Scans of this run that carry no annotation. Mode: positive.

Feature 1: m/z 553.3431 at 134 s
<pre>
147.076: 107
169.131: 43
183.149: 86
184.156: 47
211.146: 171
227.109: 40
229.158: 64
244.132: 999
245.131: 116
326.209: 40
327.170: 42
</pre>

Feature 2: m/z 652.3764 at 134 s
<pre>
86.098: 91
126.051: 80
132.017: 89
172.090: 94
173.095: 84
181.094: 124
183.147: 113
208.112: 216
211.141: 129
217.118: 370
218.128: 181
226.127: 98
230.106: 96
244.125: 155
248.082: 82
296.154: 124
314.174: 999
315.177: 263
317.184: 145
321.189: 89
322.177: 89
339.200: 277
418.238: 80
427.254: 138
436.267: 120
634.364: 150
635.356: 185
652.380: 101
</pre>

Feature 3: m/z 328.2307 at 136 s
<pre>
70.067: 201
169.137: 105
183.150: 99
211.148: 49
215.139: 379
216.143: 108
229.154: 999
</pre>

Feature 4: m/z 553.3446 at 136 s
<pre>
147.079: 74
183.150: 119
211.147: 135
227.103: 49
244.131: 999
245.132: 97
</pre>

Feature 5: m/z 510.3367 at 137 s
<pre>
70.066: 59
72.078: 45
84.046: 49
110.070: 48
116.073: 93
132.104: 62
169.105: 90
171.149: 137
175.113: 70
181.092: 69
199.145: 242
200.155: 53
213.126: 999
214.136: 97
217.119: 165
246.127: 81
265.129: 41
266.120: 66
272.139: 58
276.096: 45
295.138: 43
312.191: 96
314.174: 127
345.163: 67
363.168: 106
415.226: 49
460.113: 43
474.208: 72
</pre>

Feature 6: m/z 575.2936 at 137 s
<pre>
70.069: 132
98.022: 125
116.070: 129
120.080: 295
141.064: 115
189.139: 139
194.088: 125
195.115: 250
199.078: 125
213.126: 230
216.093: 119
217.133: 999
220.153: 129
226.120: 339
229.155: 142
231.095: 183
244.129: 180
245.130: 569
249.136: 142
296.124: 173
323.181: 349
331.164: 545
349.178: 119
428.217: 941
429.217: 159
437.204: 139
447.257: 217
530.280: 173
</pre>

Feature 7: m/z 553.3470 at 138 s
<pre>
147.078: 126
183.151: 85
211.147: 181
227.105: 47
244.133: 999
245.134: 69
</pre>

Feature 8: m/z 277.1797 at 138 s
<pre>
70.066: 355
72.083: 150
84.045: 217
84.083: 77
86.096: 526
98.060: 94
115.088: 195
126.056: 106
130.050: 186
142.141: 109
147.082: 352
152.120: 80
157.065: 82
165.139: 278
166.139: 80
167.159: 89
169.137: 644
170.136: 106
175.062: 82
183.150: 999
193.131: 133
194.149: 118
197.125: 130
211.144: 492
227.107: 164
228.169: 138
244.130: 249
264.208: 302
</pre>

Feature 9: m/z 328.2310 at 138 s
<pre>
70.065: 94
72.080: 41
86.094: 72
169.131: 67
183.153: 147
215.140: 999
216.141: 86
229.155: 531
230.160: 96
</pre>

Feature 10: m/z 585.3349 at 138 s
<pre>
70.065: 399
84.046: 211
86.098: 330
115.090: 224
169.134: 163
183.146: 352
197.129: 280
198.124: 387
199.112: 297
211.142: 204
214.158: 309
225.125: 287
226.120: 999
227.105: 734
229.121: 292
242.147: 314
244.128: 187
258.103: 160
325.188: 284
326.177: 236
339.198: 389
344.179: 799
355.154: 214
357.180: 576
455.216: 197
472.242: 618
486.253: 382
585.326: 158
</pre>

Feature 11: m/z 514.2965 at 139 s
<pre>
70.066: 114
127.087: 96
132.104: 77
155.082: 432
169.137: 214
187.076: 132
188.071: 85
197.129: 172
213.129: 118
225.127: 77
229.155: 70
236.142: 101
243.137: 445
244.137: 72
254.149: 84
256.138: 57
261.146: 113
266.117: 116
284.127: 710
285.134: 117
286.129: 69
302.135: 78
318.167: 155
355.199: 111
383.190: 117
384.209: 59
415.221: 999
416.225: 229
</pre>

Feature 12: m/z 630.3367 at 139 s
<pre>
110.063: 73
129.105: 109
130.053: 53
147.079: 107
166.068: 41
186.132: 46
198.132: 45
226.116: 42
227.111: 41
229.152: 71
240.142: 151
244.129: 999
245.133: 109
284.124: 133
298.135: 41
300.174: 56
316.150: 40
328.693: 41
337.182: 40
360.197: 40
369.190: 83
387.191: 99
391.195: 54
415.217: 129
482.164: 45
484.249: 133
612.320: 56
630.328: 95
</pre>

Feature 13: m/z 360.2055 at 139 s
<pre>
61.013: 113
84.081: 82
104.056: 161
110.074: 71
112.045: 93
115.088: 116
116.074: 127
126.058: 96
158.121: 93
172.064: 91
181.096: 108
183.124: 82
193.104: 74
201.122: 153
204.143: 71
210.179: 91
211.104: 85
212.147: 110
215.080: 79
217.135: 311
229.159: 999
230.163: 147
247.104: 82
253.126: 108
260.141: 85
263.141: 85
309.084: 105
352.844: 91
</pre>

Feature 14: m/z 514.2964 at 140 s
<pre>
72.083: 141
127.086: 168
132.097: 163
141.064: 190
155.085: 742
159.079: 281
169.135: 831
183.154: 168
187.071: 299
197.128: 419
235.130: 133
243.135: 353
256.139: 126
266.128: 131
284.125: 814
285.136: 205
300.154: 192
302.138: 131
306.105: 143
318.168: 286
319.161: 143
350.216: 128
355.192: 205
369.216: 143
383.199: 247
397.199: 136
415.220: 999
416.222: 271
</pre>

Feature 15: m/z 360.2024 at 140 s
<pre>
68.051: 57
70.066: 212
71.064: 74
86.102: 107
102.045: 89
104.057: 63
105.060: 81
115.088: 72
116.073: 194
120.084: 188
146.120: 61
159.101: 70
160.099: 65
180.116: 57
183.140: 70
197.135: 68
198.123: 85
201.115: 111
217.133: 397
219.153: 63
229.158: 999
230.158: 225
243.145: 76
245.140: 70
247.114: 249
263.138: 229
290.112: 59
342.176: 57
</pre>

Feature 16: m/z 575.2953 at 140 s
<pre>
70.065: 42
101.075: 74
115.090: 91
120.082: 155
126.054: 49
195.116: 52
198.128: 103
211.151: 47
214.123: 45
216.100: 165
217.135: 733
218.141: 118
223.156: 53
226.121: 344
227.118: 76
229.151: 42
234.109: 108
244.131: 89
245.132: 545
246.131: 110
314.138: 130
315.143: 45
323.175: 89
331.159: 442
332.161: 55
428.215: 999
429.217: 140
</pre>

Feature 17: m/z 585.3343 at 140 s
<pre>
70.066: 106
86.097: 122
115.081: 119
155.080: 157
195.085: 116
198.131: 161
199.113: 398
213.147: 103
215.143: 119
225.126: 122
226.118: 286
227.103: 318
229.114: 260
242.148: 276
245.113: 135
247.119: 209
270.128: 109
297.183: 119
328.136: 112
340.174: 135
344.184: 999
357.192: 103
364.664: 145
371.192: 122
456.485: 125
469.229: 122
472.241: 145
486.249: 129
</pre>

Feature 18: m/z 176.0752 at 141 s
<pre>
105.047: 44
120.048: 76
130.066: 170
158.061: 94
159.069: 999
176.073: 145
</pre>

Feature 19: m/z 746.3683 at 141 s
<pre>
129.098: 125
130.093: 101
147.124: 59
153.105: 62
209.072: 55
217.138: 930
218.137: 132
226.155: 160
227.160: 62
244.168: 999
245.129: 88
256.181: 63
259.078: 230
284.127: 102
292.128: 116
328.134: 85
344.155: 55
356.127: 71
357.122: 69
475.210: 94
476.201: 74
486.273: 67
488.285: 241
503.201: 87
655.327: 59
682.358: 520
683.354: 235
684.375: 76
</pre>

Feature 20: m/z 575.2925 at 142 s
<pre>
70.063: 52
98.060: 90
115.095: 51
120.081: 220
195.113: 91
198.125: 92
212.142: 62
216.100: 77
217.132: 561
226.118: 335
234.110: 121
245.130: 378
246.135: 51
247.133: 47
323.166: 87
331.163: 378
332.152: 44
333.166: 48
356.163: 48
362.131: 42
428.212: 999
429.216: 239
430.203: 52
442.247: 43
</pre>

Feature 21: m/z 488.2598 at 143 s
<pre>
70.066: 311
120.084: 562
128.113: 67
133.110: 65
147.080: 412
148.080: 73
167.090: 90
183.155: 146
189.139: 146
195.112: 245
203.106: 69
211.089: 125
211.149: 289
213.131: 92
215.142: 69
217.134: 675
218.139: 261
229.153: 111
233.129: 132
244.132: 999
245.123: 861
246.124: 134
279.137: 111
302.121: 69
334.135: 69
341.186: 892
342.189: 167
410.170: 71
</pre>

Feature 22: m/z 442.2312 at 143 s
<pre>
70.063: 309
84.081: 178
86.090: 99
116.072: 184
127.062: 105
153.065: 93
155.119: 160
156.092: 102
183.150: 542
196.065: 117
200.134: 134
211.147: 274
213.121: 999
217.111: 108
226.114: 108
227.064: 108
229.156: 615
230.151: 105
233.111: 119
235.125: 102
244.155: 184
245.081: 151
265.099: 96
279.145: 105
318.660: 96
326.206: 294
327.204: 146
336.692: 114
</pre>

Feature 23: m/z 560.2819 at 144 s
<pre>
141.104: 125
169.099: 353
217.136: 103
245.115: 999
246.120: 96
316.169: 106
392.180: 63
</pre>

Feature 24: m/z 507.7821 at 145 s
<pre>
120.063: 116
153.097: 97
181.101: 270
191.090: 145
201.095: 109
210.105: 87
213.123: 212
217.121: 999
218.127: 130
227.115: 104
229.114: 87
235.118: 109
245.097: 116
255.118: 154
266.130: 425
296.125: 181
301.155: 123
314.173: 437
331.182: 92
339.203: 125
345.172: 142
346.151: 229
360.177: 109
363.178: 265
447.219: 99
473.204: 111
474.214: 444
492.237: 87
</pre>

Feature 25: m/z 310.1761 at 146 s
<pre>
70.066: 178
84.083: 118
87.029: 76
104.057: 152
120.085: 304
122.097: 74
124.091: 60
129.107: 58
130.089: 210
137.073: 48
147.114: 396
152.066: 50
155.083: 58
188.063: 78
193.105: 54
217.133: 194
218.135: 168
226.158: 126
227.130: 100
228.141: 86
232.124: 118
244.168: 999
245.166: 158
246.128: 128
263.125: 52
274.067: 66
300.171: 126
301.169: 76
</pre>

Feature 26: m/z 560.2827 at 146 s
<pre>
70.067: 49
120.081: 72
141.104: 121
169.098: 306
217.135: 99
227.111: 54
245.117: 999
246.121: 93
298.159: 57
316.167: 59
392.184: 64
</pre>

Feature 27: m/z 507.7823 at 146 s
<pre>
110.070: 493
120.084: 323
155.089: 435
181.098: 489
182.098: 216
191.086: 216
199.145: 187
208.112: 174
213.127: 303
217.120: 999
218.115: 299
223.122: 182
227.124: 224
237.114: 713
245.105: 207
254.133: 303
255.117: 265
266.128: 522
283.120: 261
300.137: 174
301.136: 178
314.174: 763
328.174: 340
345.170: 249
346.157: 398
363.171: 274
474.215: 303
475.221: 232
</pre>

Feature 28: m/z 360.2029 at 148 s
<pre>
70.066: 188
71.070: 60
104.052: 123
116.067: 67
120.083: 159
121.092: 63
144.108: 78
155.090: 58
156.095: 76
182.106: 63
183.114: 54
200.156: 74
201.117: 126
211.137: 54
217.138: 137
229.156: 999
230.156: 98
233.125: 70
237.083: 70
247.129: 67
251.143: 61
263.140: 146
269.109: 108
308.144: 58
313.177: 60
315.663: 56
343.166: 60
347.097: 61
</pre>

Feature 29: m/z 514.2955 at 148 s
<pre>
103.058: 46
155.091: 58
157.070: 55
159.075: 112
183.148: 51
185.129: 73
187.073: 163
188.071: 81
212.127: 46
213.126: 69
217.119: 87
229.156: 999
230.160: 140
239.090: 55
241.118: 53
245.129: 48
246.092: 46
255.149: 51
268.169: 69
284.122: 73
286.162: 45
293.116: 52
308.200: 45
310.105: 52
326.363: 51
377.716: 49
383.198: 93
479.244: 51
</pre>

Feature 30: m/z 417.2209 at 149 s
<pre>
70.067: 148
109.083: 55
116.070: 66
120.083: 74
126.137: 53
127.088: 531
147.123: 42
148.059: 40
153.026: 56
154.084: 45
155.084: 999
156.086: 91
201.131: 71
209.127: 99
215.152: 58
216.134: 51
217.124: 59
221.082: 48
233.087: 50
245.133: 72
252.154: 56
263.144: 98
267.147: 48
274.140: 51
284.141: 56
302.152: 101
361.190: 42
388.149: 46
</pre>

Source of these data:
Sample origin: Pseudomonas aeruginosa
Mass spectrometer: microTOF LC
This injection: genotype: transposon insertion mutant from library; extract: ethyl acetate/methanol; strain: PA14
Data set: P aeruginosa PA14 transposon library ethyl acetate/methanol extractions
